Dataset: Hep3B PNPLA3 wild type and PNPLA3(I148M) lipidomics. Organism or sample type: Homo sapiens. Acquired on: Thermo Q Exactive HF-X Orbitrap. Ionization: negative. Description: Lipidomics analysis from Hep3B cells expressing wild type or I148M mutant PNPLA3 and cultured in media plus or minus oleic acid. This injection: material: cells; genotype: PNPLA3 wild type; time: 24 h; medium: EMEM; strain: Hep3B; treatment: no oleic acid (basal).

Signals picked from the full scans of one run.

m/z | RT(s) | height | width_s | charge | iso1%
1596.1174 | 795 | 6.6e4 | 8 | 1 | 94
1533.0801 | 795 | 5.0e4 | 3 | - | -
211.0972 | 795 | 4.9e4 | 37 | - | -
242.1760 | 795 | 4.5e4 | 56 | - | -
940.4855 | 796 | 1.3e5 | 9 | 1 | 41
742.1639 | 796 | 1.3e5 | 9 | - | -
736.6808 | 796 | 1.2e5 | 7 | - | -
1235.1466 | 796 | 6.8e4 | 4 | 1 | 104
820.5650 | 796 | 5.9e4 | 14 | - | -
823.6610 | 796 | 5.1e4 | 11 | - | -
229.1443 | 796 | 4.6e4 | 9 | - | -
1486.0841 | 797 | 2.5e5 | 5 | 1 | 75
853.6442 | 797 | 2.4e5 | 15 | - | -
1529.1343 | 797 | 2.1e5 | 8 | 1 | 56
843.5419 | 797 | 1.4e5 | 14 | 1 | 62
826.5017 | 797 | 1.3e5 | 7 | 1 | 54
1237.1460 | 797 | 9.8e4 | 6 | 1 | 62
1511.0867 | 797 | 9.4e4 | 6 | 1 | 74
737.5805 | 797 | 8.0e4 | 8 | - | -
736.5848 | 797 | 7.6e4 | 21 | - | -
1217.1349 | 797 | 6.3e4 | 5 | - | -
1508.0677 | 797 | 6.2e4 | 5 | - | -
772.5760 | 797 | 6.0e4 | 10 | - | -
1045.8595 | 797 | 6.0e4 | 11 | - | -
761.5164 | 797 | 5.3e4 | 12 | - | -
1265.1400 | 797 | 5.2e4 | 6 | - | -
869.6090 | 797 | 5.2e4 | 22 | - | -
302.8333 | 797 | 4.9e4 | 8 | - | -
894.4891 | 797 | 4.1e4 | 10 | - | -
872.4979 | 797 | 3.0e5 | 9 | 1 | 58
1379.8425 | 797 | 2.0e5 | 7 | 1 | 88
762.6005 | 797 | 1.9e5 | 25 | - | -
856.5275 | 797 | 1.8e5 | 10 | - | -
1502.1159 | 797 | 1.4e5 | 9 | 1 | 110
742.9046 | 797 | 1.4e5 | 8 | 1 | 51
748.4684 | 797 | 1.2e5 | 7 | - | -
967.5696 | 797 | 1.0e5 | 25 | - | -
1219.1344 | 797 | 9.6e4 | 5 | 1 | 49
830.6636 | 797 | 7.8e4 | 4 | - | -
765.5288 | 797 | 7.3e4 | 7 | - | -
764.5229 | 797 | 6.5e4 | 10 | - | -
837.6116 | 797 | 6.0e4 | 9 | - | -
737.6716 | 797 | 5.8e4 | 6 | - | -
748.5703 | 797 | 4.3e4 | 17 | - | -
1192.7568 | 798 | 2.0e5 | 7 | 1 | 67
946.5010 | 798 | 1.2e5 | 10 | 1 | 68
795.6352 | 798 | 1.1e5 | 15 | - | -
1017.8379 | 798 | 7.0e4 | 14 | - | -
583.5305 | 798 | 6.0e4 | 12 | - | -
221.1544 | 798 | 5.9e4 | 36 | - | -
1008.4726 | 798 | 5.4e4 | 10 | - | -
806.5384 | 798 | 5.0e4 | 4 | - | -
839.5638 | 799 | 2.2e5 | 12 | - | -
799.6105 | 799 | 1.4e5 | 22 | - | -
854.6446 | 799 | 1.2e5 | 15 | - | -
1221.7848 | 799 | 9.0e4 | 10 | 1 | 65
868.6077 | 799 | 8.3e4 | 23 | - | -
801.5728 | 800 | 2.4e5 | 14 | - | -
966.5665 | 800 | 2.0e5 | 20 | - | -
763.6050 | 800 | 1.0e5 | 21 | - | -
214.3661 | 800 | 8.1e4 | 11 | - | -
1014.4884 | 800 | 5.1e4 | 11 | - | -
901.5862 | 800 | 4.9e4 | 17 | - | -
271.2281 | 800 | 4.1e4 | 29 | - | -
915.5986 | 801 | 2.4e5 | 7 | 1 | 65
815.6051 | 801 | 2.0e5 | 22 | - | -
803.5674 | 801 | 1.6e5 | 52 | - | -
811.5802 | 801 | 1.1e5 | 16 | - | -
1034.5537 | 801 | 6.8e4 | 23 | 1 | 69
830.1425 | 801 | 4.6e4 | 6 | - | -
842.5924 | 802 | 1.5e5 | 19 | 1 | 83
1025.5572 | 802 | 8.8e4 | 7 | - | -
825.6347 | 802 | 5.9e4 | 17 | - | -
903.5984 | 802 | 5.3e4 | 11 | - | -
841.6266 | 802 | 5.1e4 | 16 | - | -
1019.5395 | 802 | 4.6e4 | 4 | - | -
944.5735 | 802 | 4.4e4 | 12 | 1 | 84
957.5696 | 803 | 3.1e5 | 7 | 1 | 52
777.6362 | 804 | 1.5e5 | 9 | 1 | 56
817.5778 | 804 | 4.9e4 | 7 | - | -
859.5838 | 804 | 1.3e5 | 16 | 1 | 49
1345.7971 | 804 | 1.3e5 | 5 | 1 | 68
622.5417 | 804 | 5.7e4 | 7 | - | -
1026.5597 | 804 | 5.1e4 | 4 | - | -
877.5822 | 805 | 1.5e5 | 9 | 1 | 85
822.5281 | 805 | 1.0e5 | 5 | 1 | 44
862.5981 | 805 | 9.0e4 | 14 | 1 | 55
873.6704 | 805 | 6.3e4 | 15 | - | -
645.4493 | 805 | 5.6e4 | 9 | - | -
1008.5388 | 805 | 5.5e4 | 23 | - | -
595.3255 | 805 | 4.2e4 | 10 | - | -
791.6188 | 806 | 9.8e4 | 16 | - | -
842.5332 | 806 | 6.4e4 | 7 | - | -
1150.7475 | 807 | 2.0e5 | 8 | 1 | 74
629.4816 | 809 | 7.8e4 | 5 | 1 | 34
697.4689 | 809 | 6.1e4 | 7 | - | -
1353.8251 | 810 | 2.6e5 | 7 | 1 | 68
1030.7055 | 811 | 1.3e5 | 7 | 1 | 54
1454.8736 | 811 | 1.1e5 | 6 | 1 | 82
904.6208 | 811 | 8.0e4 | 8 | 1 | 51
848.5434 | 811 | 6.8e4 | 8 | 1 | 52
212.9789 | 813 | 3.1e5 | 296 | - | -
248.9725 | 813 | 1.3e5 | 39 | - | -
861.5645 | 813 | 4.3e4 | 10 | - | -
704.5238 | 813 | 1.4e5 | 8 | 1 | 46
723.4859 | 813 | 6.1e4 | 8 | - | -
786.6113 | 814 | 7.9e4 | 9 | 1 | 74
907.6262 | 814 | 7.0e4 | 14 | - | -
1192.7144 | 814 | 6.8e4 | 6 | - | -
1066.6719 | 815 | 1.0e5 | 9 | 1 | 67
1247.8009 | 815 | 5.8e4 | 5 | 1 | 55
655.4964 | 816 | 1.1e5 | 8 | 1 | 39
1251.7944 | 817 | 3.7e5 | 7 | 1 | 71
611.4893 | 817 | 7.4e4 | 7 | - | -
847.6170 | 817 | 6.7e4 | 15 | - | -
250.9646 | 817 | 5.1e4 | 61 | - | -
762.5661 | 818 | 2.2e5 | 18 | 1 | 42
906.6230 | 818 | 1.1e5 | 17 | - | -
941.6128 | 818 | 9.5e4 | 5 | 1 | 45
862.5585 | 818 | 8.3e4 | 13 | - | -
980.5838 | 818 | 5.1e4 | 13 | 1 | 63
841.6463 | 819 | 2.4e5 | 21 | 1 | 56
568.5315 | 819 | 1.3e5 | 6 | 1 | 41
483.4419 | 819 | 9.4e4 | 27 | - | -
610.5414 | 819 | 8.5e4 | 7 | - | -
824.5424 | 820 | 1.5e5 | 13 | 1 | 54
874.6100 | 820 | 1.0e5 | 8 | 1 | 56
681.5122 | 820 | 1.0e5 | 8 | 1 | 28
637.5046 | 820 | 8.6e4 | 6 | 1 | 36
482.3356 | 820 | 5.9e4 | 8 | - | -
928.5313 | 820 | 5.5e4 | 7 | - | -
1040.5053 | 820 | 5.2e4 | 10 | - | -
1538.1154 | 820 | 5.2e4 | 5 | - | -
1542.1467 | 820 | 5.1e4 | 8 | - | -
749.4995 | 820 | 5.0e4 | 12 | - | -
1580.1653 | 820 | 4.1e4 | 8 | 1 | 102
297.2435 | 820 | 4.0e4 | 29 | - | -
886.5810 | 821 | 3.3e5 | 23 | 1 | 48
788.5828 | 821 | 2.3e5 | 20 | - | -
925.5992 | 821 | 1.5e5 | 18 | 1 | 32
912.5954 | 821 | 1.5e5 | 15 | 1 | 50
214.1346 | 821 | 1.4e5 | 158 | - | -
966.5009 | 821 | 8.6e4 | 7 | 1 | 42
954.5682 | 821 | 8.2e4 | 24 | 1 | 49
866.5161 | 821 | 7.2e4 | 11 | 1 | 50
992.5826 | 821 | 6.8e4 | 17 | 1 | 65
852.5160 | 821 | 5.8e4 | 8 | 1 | 73
950.6099 | 821 | 5.5e4 | 14 | - | -
948.5499 | 821 | 5.3e4 | 30 | - | -
768.1664 | 821 | 4.9e4 | 8 | - | -
598.5416 | 821 | 4.6e4 | 7 | - | -
269.2124 | 821 | 4.1e4 | 17 | - | -
798.5274 | 822 | 2.9e5 | 10 | 1 | 48
1464.8947 | 822 | 2.3e5 | 6 | 1 | 93
904.5305 | 822 | 2.1e5 | 8 | 1 | 50
860.5459 | 822 | 1.4e5 | 10 | 1 | 63
972.5178 | 822 | 9.4e4 | 9 | 1 | 59
894.6238 | 822 | 5.2e4 | 28 | - | -
769.4767 | 822 | 5.1e4 | 5 | - | -
863.5628 | 822 | 4.4e4 | 13 | - | -
898.5151 | 823 | 1.3e5 | 7 | 1 | 51
1543.1496 | 823 | 5.2e4 | 9 | - | -
1244.7500 | 823 | 4.1e4 | 8 | - | -
789.5833 | 823 | 7.1e4 | 15 | - | -
822.6000 | 823 | 6.6e4 | 14 | - | -
214.3652 | 823 | 5.5e4 | 20 | - | -
726.5453 | 824 | 2.6e5 | 11 | 1 | 52
924.5951 | 824 | 2.2e5 | 22 | - | -
808.5767 | 825 | 8.2e4 | 9 | - | -
1157.1678 | 825 | 5.7e4 | 9 | 1 | 100
859.6216 | 826 | 8.6e4 | 16 | - | -
903.5983 | 828 | 2.2e5 | 7 | 1 | 60
821.5992 | 828 | 1.9e5 | 17 | - | -
1367.8397 | 829 | 9.5e4 | 8 | 1 | 83
1133.7041 | 829 | 9.4e4 | 10 | 1 | 54
1329.8032 | 829 | 6.3e4 | 6 | 1 | 73
865.6189 | 829 | 4.5e4 | 28 | - | -
1180.7582 | 830 | 7.2e4 | 7 | 1 | 76
886.5237 | 830 | 4.2e4 | 7 | - | -
792.5783 | 830 | 3.0e5 | 12 | 1 | 57
818.5370 | 830 | 8.5e4 | 6 | 1 | 52
815.6329 | 830 | 7.8e4 | 19 | - | -
818.5247 | 830 | 7.6e4 | 6 | 1 | 58
312.1722 | 830 | 4.1e4 | 28 | - | -
888.6249 | 832 | 3.3e5 | 8 | 1 | 63
1480.8898 | 832 | 1.6e5 | 7 | 1 | 88
962.6789 | 832 | 1.5e5 | 7 | 1 | 57
1014.7105 | 832 | 1.3e5 | 8 | 1 | 68
316.9478 | 832 | 8.4e4 | 56 | - | -
594.5475 | 832 | 6.7e4 | 7 | - | -
784.5842 | 832 | 4.1e4 | 30 | - | -
1399.8671 | 832 | 4.1e4 | 5 | 1 | 69
838.5979 | 833 | 1.2e5 | 18 | 1 | 53
224.0270 | 833 | 1.1e5 | 8 | - | -
248.9725 | 833 | 1.0e5 | 11 | - | -
702.5442 | 833 | 6.8e4 | 15 | - | -
1239.2789 | 833 | 6.7e4 | 7 | 1 | 75
241.0563 | 833 | 5.5e4 | 8 | - | -
891.6814 | 833 | 5.0e4 | 16 | 1 | 66
1104.7419 | 833 | 4.2e4 | 5 | - | -
